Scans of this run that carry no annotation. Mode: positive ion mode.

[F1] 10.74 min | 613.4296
149.0937 [18]
247.2421 [19]
265.2498 [36]
266.2527 [18]
293.1345 [18]
311.2937 [100]
312.2966 [23]
333.2757 [13]
609.7437 [13]
610.4177 [12]

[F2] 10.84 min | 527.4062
105.0637 [6]
144.0802 [5]
158.9604 [5]
243.1326 [100]
244.1367 [14]
299.1905 [6]
525.2873 [5]
525.3511 [20]
525.4053 [5]
527.4050 [71]

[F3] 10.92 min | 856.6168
117.0858 [43]
189.0715 [66]
233.1039 [53]
409.2064 [82]
513.3935 [100]
545.4219 [66]
557.4171 [95]
558.4296 [38]
853.6396 [53]
854.6293 [51]

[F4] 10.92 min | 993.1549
408.7686 [7]
444.2360 [7]
916.0794 [7]
972.3580 [7]
988.6932 [8]
990.1621 [24]
990.6741 [18]
991.1790 [12]
991.5927 [15]
993.1501 [100]

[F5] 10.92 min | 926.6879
99.0756 [41]
117.0866 [67]
157.1188 [33]
175.1306 [77]
233.1727 [100]
244.1631 [56]
273.1823 [37]
291.2107 [43]
337.1008 [31]
926.6820 [59]

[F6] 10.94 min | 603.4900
306.2780 [16]
317.1697 [69]
318.1749 [23]
319.1854 [100]
319.2211 [24]
320.1893 [22]
321.2366 [24]
323.2474 [9]
601.4698 [31]
603.4924 [46]

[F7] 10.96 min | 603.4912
306.2742 [6]
317.1700 [35]
318.1752 [11]
319.1861 [100]
320.1876 [15]
321.2362 [10]
323.2558 [14]
365.1324 [5]
601.4659 [11]
603.4943 [37]

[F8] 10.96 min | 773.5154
155.0947 [2]
184.0699 [3]
347.1766 [2]
347.2523 [2]
557.4193 [2]
558.4208 [5]
603.4849 [2]
770.5882 [3]
771.5616 [5]
773.5163 [100]

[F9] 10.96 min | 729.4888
335.2094 [2]
337.1032 [2]
365.2407 [2]
391.2198 [2]
414.3020 [6]
415.3055 [4]
726.5668 [3]
727.4968 [5]
727.5927 [2]
729.4891 [100]

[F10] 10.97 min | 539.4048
99.0414 [32]
101.0527 [15]
105.0669 [28]
119.0822 [26]
137.0892 [17]
175.1108 [16]
193.1180 [24]
283.1634 [100]
284.1644 [19]
539.4043 [21]

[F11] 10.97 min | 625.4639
117.0864 [56]
175.1304 [48]
186.1222 [41]
233.1705 [75]
389.2496 [36]
447.2927 [98]
505.3371 [63]
563.3752 [68]
621.4158 [31]
623.4623 [100]

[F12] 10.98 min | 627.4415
186.1191 [23]
233.1696 [55]
343.2220 [27]
389.2468 [24]
447.2905 [52]
505.3312 [38]
563.3758 [60]
621.4159 [35]
625.4766 [100]
627.4367 [47]

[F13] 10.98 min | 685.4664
161.1331 [3]
333.2083 [3]
399.2113 [3]
403.2387 [11]
404.2459 [3]
427.2061 [5]
549.4709 [2]
682.4966 [3]
683.4887 [4]
685.4645 [100]

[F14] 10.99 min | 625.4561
117.0856 [61]
175.1293 [100]
186.1230 [38]
233.1722 [81]
389.2492 [49]
447.2894 [60]
505.3326 [72]
563.3738 [37]
621.4129 [47]
623.4554 [50]

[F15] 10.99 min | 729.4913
171.1197 [3]
244.2080 [4]
262.2474 [5]
275.1628 [4]
383.2249 [4]
414.3002 [13]
726.5725 [6]
727.5094 [8]
727.5363 [8]
729.4879 [100]

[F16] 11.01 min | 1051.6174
133.0798 [4]
293.1397 [3]
446.2903 [2]
509.0974 [3]
514.3945 [4]
565.1589 [3]
640.2397 [3]
1048.7262 [3]
1049.6093 [21]
1051.6155 [100]

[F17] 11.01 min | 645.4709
213.0746 [14]
249.1101 [14]
321.1996 [10]
333.1661 [16]
335.1794 [13]
335.2138 [22]
642.4481 [14]
643.4467 [21]
643.4862 [28]
645.4720 [100]

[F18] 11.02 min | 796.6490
127.1400 [6]
183.2060 [5]
227.1981 [100]
228.2024 [16]
365.1338 [12]
453.3358 [8]
625.4734 [5]
793.5531 [5]
794.5676 [6]
796.6447 [25]

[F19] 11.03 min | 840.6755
115.0738 [11]
117.0880 [20]
175.1298 [19]
215.1586 [12]
227.1974 [44]
233.1694 [21]
795.5403 [10]
838.6105 [9]
839.0330 [9]
840.6760 [100]

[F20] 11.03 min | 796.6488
177.1099 [6]
227.1979 [100]
228.1975 [16]
283.2620 [10]
365.1316 [12]
366.1314 [5]
793.5026 [5]
794.4803 [6]
794.9876 [7]
796.6524 [24]

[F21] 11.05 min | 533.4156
108.0855 [5]
123.1120 [6]
191.0683 [5]
218.0161 [7]
263.2488 [5]
306.2736 [13]
383.3250 [6]
415.2664 [6]
531.3796 [16]
533.4153 [100]

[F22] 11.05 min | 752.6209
133.0822 [4]
183.2107 [4]
227.1972 [100]
228.2007 [14]
271.2218 [4]
615.5295 [4]
748.5839 [4]
749.5066 [6]
750.4467 [5]
752.6245 [10]

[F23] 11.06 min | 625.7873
115.0712 [45]
117.0864 [81]
175.1308 [89]
233.1721 [91]
389.2504 [93]
447.2927 [100]
505.3336 [100]
563.3776 [89]
621.4172 [78]
623.4557 [59]

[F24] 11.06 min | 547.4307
157.0855 [6]
233.1142 [13]
235.1276 [100]
236.1282 [7]
250.2508 [7]
261.1444 [10]
337.1081 [15]
544.4105 [8]
545.4399 [13]
547.4332 [40]

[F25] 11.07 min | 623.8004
115.0726 [58]
117.0861 [84]
175.1298 [80]
233.1704 [96]
389.2472 [88]
447.2928 [100]
505.3314 [100]
506.3366 [48]
563.3787 [64]
621.4169 [87]

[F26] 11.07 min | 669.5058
151.1081 [7]
323.2517 [17]
325.1946 [11]
359.2161 [44]
360.2218 [12]
365.1340 [14]
385.2358 [20]
401.2259 [10]
667.4824 [16]
669.5057 [100]

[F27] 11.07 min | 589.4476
264.2670 [15]
275.1606 [31]
303.1842 [25]
305.1724 [100]
306.1731 [21]
307.2229 [18]
319.1792 [17]
586.4585 [29]
587.4509 [39]
589.4467 [65]

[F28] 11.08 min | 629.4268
233.1695 [50]
389.2483 [59]
438.2851 [42]
447.2942 [65]
505.3324 [46]
563.3763 [44]
621.4170 [58]
626.4849 [43]
627.4703 [56]
629.4222 [100]

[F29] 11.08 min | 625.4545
115.0697 [36]
117.0860 [100]
175.1286 [89]
233.1716 [69]
389.2485 [72]
447.2925 [98]
505.3301 [61]
563.3715 [82]
621.4143 [53]
623.4574 [98]

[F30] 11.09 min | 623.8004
117.0860 [68]
157.1185 [36]
175.1292 [67]
186.1207 [37]
233.1702 [64]
389.2467 [54]
447.2926 [100]
505.3362 [55]
563.3718 [70]
621.4244 [64]

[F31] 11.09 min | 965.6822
309.2724 [27]
310.2789 [16]
365.1277 [12]
513.3927 [33]
514.3863 [15]
931.6400 [19]
932.1334 [13]
961.7154 [12]
963.7130 [25]
965.6752 [100]

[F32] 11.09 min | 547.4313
109.0986 [14]
223.1274 [16]
233.1140 [29]
235.1277 [100]
236.1263 [18]
289.1791 [11]
337.0985 [35]
338.1051 [15]
545.4150 [28]
547.4248 [66]

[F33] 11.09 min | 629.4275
186.1212 [92]
233.1727 [69]
380.2413 [74]
389.2484 [84]
447.2908 [100]
505.3358 [75]
563.3758 [72]
621.4119 [78]
627.4575 [55]
629.4301 [89]

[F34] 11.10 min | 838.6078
115.0695 [34]
117.0862 [73]
157.1187 [67]
175.1297 [96]
227.1954 [69]
233.1709 [100]
273.1794 [31]
563.3732 [55]
835.6135 [29]
838.6055 [41]

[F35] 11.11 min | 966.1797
143.1015 [9]
309.2744 [26]
514.4020 [10]
557.4129 [20]
931.6597 [10]
932.1362 [14]
932.6506 [10]
963.6841 [9]
964.6688 [9]
966.1895 [100]

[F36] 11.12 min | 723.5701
107.0856 [7]
175.1310 [10]
207.1317 [7]
262.2497 [44]
315.1725 [6]
411.2632 [14]
546.5256 [10]
708.5727 [10]
721.5552 [44]
723.5714 [100]

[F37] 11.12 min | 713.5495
227.1964 [17]
228.1996 [7]
323.2534 [33]
578.4257 [7]
645.4407 [13]
651.4854 [7]
709.5363 [7]
711.5101 [11]
711.5457 [10]
713.5480 [100]

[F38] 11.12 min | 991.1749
309.2794 [69]
365.1248 [16]
383.7811 [27]
513.3923 [23]
987.6951 [52]
988.1968 [90]
988.6246 [23]
988.6982 [100]
989.2021 [41]
991.1733 [57]

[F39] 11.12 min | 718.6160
245.2284 [12]
251.1223 [13]
299.1937 [11]
307.2598 [100]
309.2756 [13]
323.2575 [37]
324.2603 [12]
337.0977 [16]
673.4692 [12]
716.5399 [16]

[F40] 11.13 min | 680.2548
337.1013 [48]
338.1069 [9]
365.1342 [100]
366.1380 [29]
367.1375 [4]
399.2096 [3]
527.4056 [2]
613.4735 [3]
677.5327 [6]
678.5345 [4]

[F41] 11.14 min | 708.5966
153.0590 [2]
227.1978 [60]
228.2014 [9]
365.1342 [100]
366.1389 [24]
367.1363 [7]
427.2362 [4]
705.4991 [3]
706.5334 [3]
708.5947 [6]

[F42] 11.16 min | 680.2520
243.0940 [3]
337.1008 [39]
338.1005 [7]
365.1329 [100]
366.1359 [25]
613.4791 [2]
677.5263 [5]
678.5310 [4]

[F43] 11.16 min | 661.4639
225.0707 [13]
227.1972 [61]
229.1888 [11]
243.0811 [12]
403.2426 [15]
489.3148 [8]
549.3369 [14]
658.4894 [16]
659.4777 [31]
661.4602 [100]

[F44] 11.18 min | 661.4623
225.0764 [28]
226.0749 [8]
227.1961 [36]
403.2432 [15]
489.3167 [8]
549.3325 [7]
601.4454 [16]
658.5004 [15]
659.4833 [29]
661.4655 [100]

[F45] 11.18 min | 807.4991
307.2583 [3]
309.2791 [2]
337.1014 [33]
338.1035 [7]
381.2615 [5]
493.3831 [100]
494.3866 [32]
495.3867 [5]

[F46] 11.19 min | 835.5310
99.0757 [5]
117.0868 [6]
175.1273 [9]
233.1718 [6]
365.1334 [71]
366.1366 [14]
493.3825 [100]
494.3877 [28]
563.3804 [5]
679.4563 [4]

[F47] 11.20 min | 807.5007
337.1036 [35]
338.1059 [3]
381.2589 [6]
493.3851 [100]
494.3863 [26]
495.3970 [4]

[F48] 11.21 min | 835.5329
117.0874 [4]
175.1271 [11]
233.1705 [4]
365.1352 [64]
366.1409 [8]
493.3847 [100]
494.3883 [29]
495.3916 [5]
505.3330 [4]
833.5802 [4]

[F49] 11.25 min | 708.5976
89.0554 [2]
227.1967 [100]
228.2021 [15]
365.1360 [17]
705.5222 [4]
705.5690 [3]
708.6002 [5]

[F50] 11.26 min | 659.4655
197.0763 [4]
225.0710 [12]
249.1071 [13]
319.1435 [4]
345.1985 [5]
375.2137 [4]
377.2667 [5]
403.2421 [4]
657.4999 [26]
659.4647 [100]

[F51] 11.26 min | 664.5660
207.0617 [4]
207.1366 [4]
225.0712 [11]
227.1971 [100]
228.2030 [15]
383.2191 [5]
532.4783 [4]
599.4538 [4]
661.4672 [30]
662.4791 [14]

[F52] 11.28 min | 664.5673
93.0703 [3]
225.0696 [3]
227.1968 [100]
228.2029 [12]
335.1818 [4]
383.2163 [3]
509.3932 [5]
549.3485 [4]
661.4672 [12]
662.4866 [11]

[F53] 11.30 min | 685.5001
301.1974 [4]
385.2556 [4]
401.2283 [100]
402.2282 [15]
403.2405 [10]
615.5294 [5]
682.5685 [5]
683.4845 [10]
683.5248 [16]
685.5025 [49]

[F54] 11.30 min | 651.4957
306.2736 [12]
337.1028 [100]
338.1064 [23]
341.2070 [12]
369.2382 [9]
648.4387 [13]
648.5266 [9]
648.7794 [7]
649.5369 [8]
651.4972 [25]

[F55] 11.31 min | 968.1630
249.1198 [7]
309.2756 [49]
310.2829 [23]
365.1355 [8]
513.3895 [18]
558.4153 [12]
964.7154 [7]
965.6852 [56]
966.1824 [100]
968.1635 [53]

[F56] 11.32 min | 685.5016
123.0417 [7]
283.2603 [6]
317.2060 [11]
401.2297 [100]
402.2292 [39]
403.2372 [9]
612.4952 [7]
683.5078 [18]
683.5752 [7]
685.5007 [83]

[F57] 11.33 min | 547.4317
107.0746 [6]
124.1092 [7]
187.1038 [6]
235.1279 [100]
302.2590 [6]
337.1001 [14]
347.2618 [8]
467.3476 [6]
545.4083 [8]
547.4311 [38]

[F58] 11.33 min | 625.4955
227.2000 [7]
228.2073 [7]
315.1552 [5]
329.2101 [6]
345.2027 [8]
369.2381 [6]
411.3571 [6]
505.3310 [6]
623.4918 [6]
625.4990 [100]

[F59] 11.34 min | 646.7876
117.0861 [22]
157.1217 [21]
175.1294 [45]
233.1726 [30]
337.1013 [100]
389.2469 [22]
447.2913 [34]
505.3300 [50]
563.3754 [37]
643.4852 [42]

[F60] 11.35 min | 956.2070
115.0709 [34]
117.0875 [100]
157.1179 [40]
233.1715 [57]
244.1658 [67]
273.1813 [81]
291.2190 [34]
302.2021 [35]
365.1351 [39]
956.1959 [52]

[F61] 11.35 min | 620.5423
227.1964 [100]
228.2008 [9]
305.1691 [4]
307.1876 [16]
308.1909 [5]
319.1855 [9]
335.1871 [3]
341.2735 [3]
617.4661 [5]
618.4622 [7]

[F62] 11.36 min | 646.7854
117.0876 [38]
175.1297 [41]
233.1730 [31]
337.1006 [100]
389.2503 [24]
447.2898 [40]
505.3351 [33]
563.3763 [30]
621.4140 [34]
644.4922 [31]

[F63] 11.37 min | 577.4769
227.1964 [43]
228.2011 [12]
293.2064 [21]
294.2081 [9]
295.2226 [25]
305.2436 [9]
365.1303 [13]
575.4174 [14]
575.4615 [46]
577.4775 [100]

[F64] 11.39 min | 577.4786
227.1968 [78]
228.2009 [22]
295.2193 [41]
296.2267 [12]
319.2155 [13]
337.1029 [21]
365.1359 [18]
366.1382 [12]
575.4653 [48]
577.4749 [100]

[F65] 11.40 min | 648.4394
186.1205 [6]
337.1019 [100]
338.1068 [10]
389.2477 [7]
447.2880 [11]
505.3342 [7]
563.3794 [6]
621.4144 [6]
645.4940 [8]
648.4366 [17]

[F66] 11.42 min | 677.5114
279.1545 [3]
337.1034 [46]
338.1052 [7]
361.2366 [5]
365.1344 [100]
366.1362 [12]
367.2201 [3]
675.4771 [4]
675.5052 [4]
677.5130 [21]

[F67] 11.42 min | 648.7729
117.0871 [6]
233.1754 [7]
273.1888 [5]
337.1023 [100]
338.1054 [10]
389.2476 [7]
447.2917 [8]
563.3746 [8]
621.4152 [7]
648.7747 [12]

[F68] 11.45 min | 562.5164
107.0828 [4]
138.1057 [3]
235.1247 [5]
249.1419 [4]
252.2626 [10]
262.2513 [4]
264.2650 [100]
265.2683 [11]
282.2744 [8]
283.2772 [7]

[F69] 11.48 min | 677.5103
223.1277 [6]
337.1012 [24]
349.2119 [15]
365.1342 [26]
366.1371 [8]
367.2225 [65]
368.2261 [11]
674.5128 [7]
675.5146 [12]
677.5103 [100]

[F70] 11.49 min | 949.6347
117.0875 [22]
233.1676 [17]
309.2792 [22]
513.3883 [19]
945.6519 [12]
946.1417 [64]
946.6479 [100]
947.1458 [42]
947.6502 [40]
949.6279 [58]

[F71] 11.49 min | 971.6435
309.2770 [23]
310.2787 [10]
513.3856 [7]
557.4186 [9]
967.6719 [7]
968.1658 [17]
968.6577 [100]
969.1631 [42]
969.6660 [25]
971.6441 [47]

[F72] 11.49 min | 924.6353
276.1605 [5]
309.2722 [17]
513.3886 [12]
558.4218 [8]
921.6687 [20]
922.0103 [100]
922.1536 [21]
922.6599 [14]
923.0153 [16]
924.6293 [33]

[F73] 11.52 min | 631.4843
317.1689 [100]
318.1744 [15]
319.1806 [7]
327.2241 [8]
345.2311 [6]
346.2440 [7]
347.1950 [8]
628.4908 [14]
629.4778 [27]
631.4882 [8]

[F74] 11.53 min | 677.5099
337.1022 [8]
349.2086 [8]
350.2102 [5]
365.1353 [32]
366.1373 [4]
367.2209 [46]
368.2257 [9]
369.2278 [4]
675.5172 [9]
677.5092 [100]

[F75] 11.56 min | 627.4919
315.1513 [2]
317.1699 [46]
318.1735 [9]
327.2241 [16]
328.2233 [3]
345.2355 [100]
346.2401 [16]
347.1876 [4]
625.4970 [55]
627.4922 [57]

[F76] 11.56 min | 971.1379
171.1074 [10]
204.1618 [9]
309.2748 [25]
513.3744 [9]
627.4869 [14]
967.6905 [8]
968.1628 [54]
968.6623 [80]
969.1674 [95]
971.1440 [100]

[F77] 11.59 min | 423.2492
106.9836 [7]
134.9866 [7]
143.1010 [10]
152.9908 [66]
162.9756 [36]
163.1435 [6]
180.9858 [100]
198.9971 [13]
339.1590 [5]
381.1994 [5]

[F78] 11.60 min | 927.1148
135.1154 [20]
309.2787 [53]
513.3867 [25]
923.0117 [24]
924.0065 [27]
924.1327 [100]
924.6414 [63]
924.7534 [21]
925.1461 [29]
927.1013 [89]

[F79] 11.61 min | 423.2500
134.9809 [23]
152.9921 [50]
162.9771 [21]
163.0703 [6]
180.9885 [100]
181.9887 [15]
198.9966 [8]
222.0878 [6]
390.3757 [9]
402.3742 [5]

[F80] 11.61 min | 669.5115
191.0617 [13]
326.1976 [15]
357.1956 [16]
365.1299 [36]
385.2315 [46]
386.2277 [19]
387.2494 [35]
667.4896 [43]
667.5380 [22]
669.5107 [100]

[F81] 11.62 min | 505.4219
104.0062 [8]
151.1068 [10]
165.0888 [33]
219.2044 [8]
251.2001 [8]
264.2682 [9]
305.2458 [14]
403.3029 [7]
503.2912 [14]
505.4179 [100]

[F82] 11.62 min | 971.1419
291.2146 [16]
309.2778 [36]
310.2804 [16]
557.4153 [22]
627.4753 [15]
966.6904 [19]
968.1622 [89]
968.6596 [94]
969.1683 [59]
971.1425 [100]

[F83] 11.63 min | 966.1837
149.0922 [23]
309.2784 [70]
513.3886 [16]
514.4026 [15]
557.4188 [19]
961.1671 [18]
961.6693 [32]
962.1790 [31]
962.7126 [13]
966.1797 [100]

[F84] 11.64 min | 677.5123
227.1990 [3]
337.1020 [53]
338.1055 [6]
365.1343 [100]
365.2083 [11]
366.1377 [20]
366.2097 [2]
674.4977 [3]
675.4974 [7]
677.5090 [16]

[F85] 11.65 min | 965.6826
309.2733 [54]
513.3932 [21]
514.3876 [20]
558.4214 [17]
692.4652 [16]
961.1714 [44]
961.6597 [100]
962.1649 [55]
962.6588 [23]
965.6732 [72]

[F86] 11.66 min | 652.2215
337.1025 [100]
338.1064 [22]
339.1109 [3]

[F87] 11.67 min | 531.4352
217.1184 [5]
227.1968 [100]
228.1996 [22]
245.1462 [14]
278.2127 [7]
327.2216 [14]
328.2244 [14]
528.3943 [6]
529.4119 [5]
531.4380 [44]

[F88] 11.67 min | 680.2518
227.2020 [2]
337.1009 [42]
338.1055 [6]
349.2095 [5]
361.2326 [8]
365.1333 [100]
366.1375 [26]
367.1359 [4]
677.5084 [9]
678.5140 [5]

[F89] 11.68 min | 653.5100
337.1013 [100]
338.1038 [21]
339.1064 [5]
343.2229 [3]
369.2330 [2]
527.4005 [3]
650.5411 [2]
651.4957 [5]
653.5148 [20]

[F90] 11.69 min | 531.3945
190.0793 [4]
192.9912 [4]
227.1814 [57]
245.1253 [8]
299.1701 [7]
328.2046 [9]
529.3199 [4]
529.3784 [6]
529.5071 [5]
531.3939 [100]

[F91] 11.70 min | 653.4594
337.0751 [100]
338.0780 [21]
339.0789 [3]
341.1745 [3]
343.1943 [7]
367.1909 [3]
527.3632 [3]
651.4434 [8]
653.4576 [22]

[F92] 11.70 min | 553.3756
243.1138 [22]
252.2458 [21]
264.2446 [66]
271.1386 [100]
272.1436 [15]
299.1691 [96]
300.1760 [14]
327.1989 [72]
550.5916 [17]
553.3775 [31]

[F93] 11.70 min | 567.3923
159.1077 [10]
191.0906 [10]
193.1098 [12]
253.1935 [14]
266.2390 [13]
283.1444 [100]
284.1453 [37]
284.2740 [10]
565.4289 [11]
567.3934 [49]

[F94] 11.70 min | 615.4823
147.1073 [16]
179.0890 [17]
303.1660 [28]
303.2023 [23]
319.1597 [21]
327.2011 [16]
333.2466 [18]
546.4415 [23]
613.4314 [38]
615.4813 [100]

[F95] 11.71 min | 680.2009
227.1811 [5]
267.1393 [2]
337.0759 [35]
338.0786 [8]
365.1047 [100]
366.1064 [17]
367.1065 [4]
553.3696 [2]
677.4511 [4]
678.4863 [3]

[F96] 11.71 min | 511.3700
97.0885 [17]
135.1029 [32]
191.1628 [35]
227.1208 [100]
228.1244 [22]
228.2126 [15]
284.2722 [14]
494.4569 [14]
495.4537 [13]
511.3713 [62]

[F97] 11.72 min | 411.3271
93.0578 [11]
96.0791 [9]
107.0755 [14]
135.1074 [11]
145.0845 [11]
147.0584 [8]
157.0853 [15]
163.1309 [8]
271.1839 [8]
411.3289 [100]

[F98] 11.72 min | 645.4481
175.1193 [17]
315.1688 [36]
333.1758 [51]
505.2877 [14]
576.4560 [20]
579.3854 [15]
621.3670 [19]
625.4195 [15]
643.4384 [100]
645.4507 [38]

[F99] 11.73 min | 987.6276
117.0783 [45]
157.1091 [43]
175.1155 [61]
233.1569 [57]
291.1925 [26]
328.7292 [23]
351.2105 [26]
505.3036 [25]
985.1517 [38]
987.6276 [100]

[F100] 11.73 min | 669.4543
365.1025 [22]
385.2033 [100]
386.2044 [27]
389.2222 [14]
667.0775 [15]
667.3904 [37]
667.4307 [31]
667.4865 [14]
667.7230 [14]
669.4509 [73]

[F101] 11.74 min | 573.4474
133.0943 [9]
147.1169 [7]
227.1967 [78]
233.1107 [100]
234.1221 [7]
261.1416 [15]
291.1888 [17]
337.1016 [16]
365.1376 [10]
573.4487 [58]

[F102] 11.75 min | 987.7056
115.0720 [23]
157.1199 [25]
159.1345 [42]
175.1301 [31]
291.2146 [27]
302.2031 [23]
795.5429 [22]
984.7271 [51]
985.7299 [38]
987.7020 [100]

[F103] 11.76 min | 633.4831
307.1861 [5]
317.1736 [6]
318.1750 [6]
319.1861 [16]
320.1851 [7]
351.2262 [35]
352.2353 [7]
630.5136 [18]
631.5026 [11]
633.4832 [100]

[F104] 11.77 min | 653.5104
337.1031 [100]
338.1060 [18]
339.1095 [7]
343.2227 [18]
344.2321 [5]
367.2190 [7]
373.2085 [34]
374.2134 [10]
651.4964 [4]
653.5078 [31]

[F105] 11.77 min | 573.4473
133.0826 [7]
227.1987 [100]
228.1999 [8]
233.1109 [56]
234.1173 [9]
263.1603 [19]
291.1930 [38]
337.1049 [19]
571.4391 [13]
573.4460 [60]

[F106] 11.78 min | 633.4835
145.0985 [2]
319.1848 [8]
320.1870 [2]
326.2682 [3]
347.2100 [2]
351.2260 [40]
352.2280 [8]
630.5183 [5]
631.4877 [6]
633.4842 [100]

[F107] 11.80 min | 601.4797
121.1024 [37]
261.1099 [34]
291.1874 [59]
319.2203 [47]
321.2390 [35]
323.2468 [58]
333.2731 [27]
345.2457 [37]
366.1305 [39]
601.4734 [100]

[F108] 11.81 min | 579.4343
95.0807 [10]
153.1222 [13]
227.1984 [100]
228.2012 [19]
265.2461 [15]
299.1967 [60]
300.1922 [12]
325.2087 [58]
577.4730 [11]
579.4377 [26]

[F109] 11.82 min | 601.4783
152.1071 [28]
263.2351 [26]
291.1937 [84]
303.1909 [44]
321.2354 [40]
323.2468 [51]
347.2520 [32]
365.1340 [100]
599.4563 [39]
601.4813 [85]

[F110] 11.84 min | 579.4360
175.1384 [18]
227.1963 [100]
228.1996 [30]
247.2404 [20]
299.1959 [64]
300.1937 [25]
325.2101 [88]
327.2212 [21]
577.4772 [44]
579.4390 [65]

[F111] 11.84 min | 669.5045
281.1349 [25]
365.1317 [24]
385.2344 [63]
386.2365 [25]
387.2454 [44]
438.2781 [22]
667.4548 [76]
667.5344 [23]
667.7842 [46]
669.5131 [100]

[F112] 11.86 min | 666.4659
115.0706 [72]
157.1176 [61]
233.1716 [69]
365.1314 [71]
389.2538 [71]
447.2922 [98]
448.2929 [58]
505.3296 [100]
563.3645 [59]
621.4106 [93]

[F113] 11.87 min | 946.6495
139.1487 [20]
309.2745 [60]
310.2878 [24]
543.3943 [21]
633.4816 [29]
943.6636 [98]
944.1797 [40]
944.6738 [54]
944.7595 [21]
946.6461 [100]

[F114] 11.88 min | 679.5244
283.2592 [10]
337.1015 [48]
338.1038 [9]
365.1334 [100]
366.1362 [25]
367.1386 [4]
369.2380 [9]
370.2422 [3]
677.5042 [5]
679.5282 [29]

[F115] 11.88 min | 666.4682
117.0861 [100]
157.1171 [40]
175.1311 [45]
215.1417 [40]
233.1703 [37]
389.2546 [49]
447.2891 [63]
505.3333 [70]
563.3757 [43]
621.4256 [48]

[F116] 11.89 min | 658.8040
117.0854 [69]
175.1310 [47]
233.1706 [53]
291.2168 [36]
387.2374 [30]
389.2472 [47]
511.4101 [30]
655.4766 [53]
655.5169 [100]
656.5102 [78]

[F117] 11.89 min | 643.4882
187.1082 [11]
317.1715 [100]
318.1721 [24]
325.1911 [13]
326.2056 [14]
329.2107 [15]
359.2037 [18]
579.4261 [13]
641.5036 [38]
643.4858 [42]

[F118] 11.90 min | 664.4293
115.0610 [40]
117.0769 [50]
175.1164 [100]
215.1260 [40]
233.1535 [98]
389.2168 [42]
447.2560 [76]
505.2954 [55]
563.3323 [100]
621.3691 [46]

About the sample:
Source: Homo sapiens
Instrument: maXis
Study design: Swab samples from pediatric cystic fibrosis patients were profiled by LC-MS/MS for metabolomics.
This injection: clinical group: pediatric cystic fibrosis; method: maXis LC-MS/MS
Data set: Pediatric CF samples
Repository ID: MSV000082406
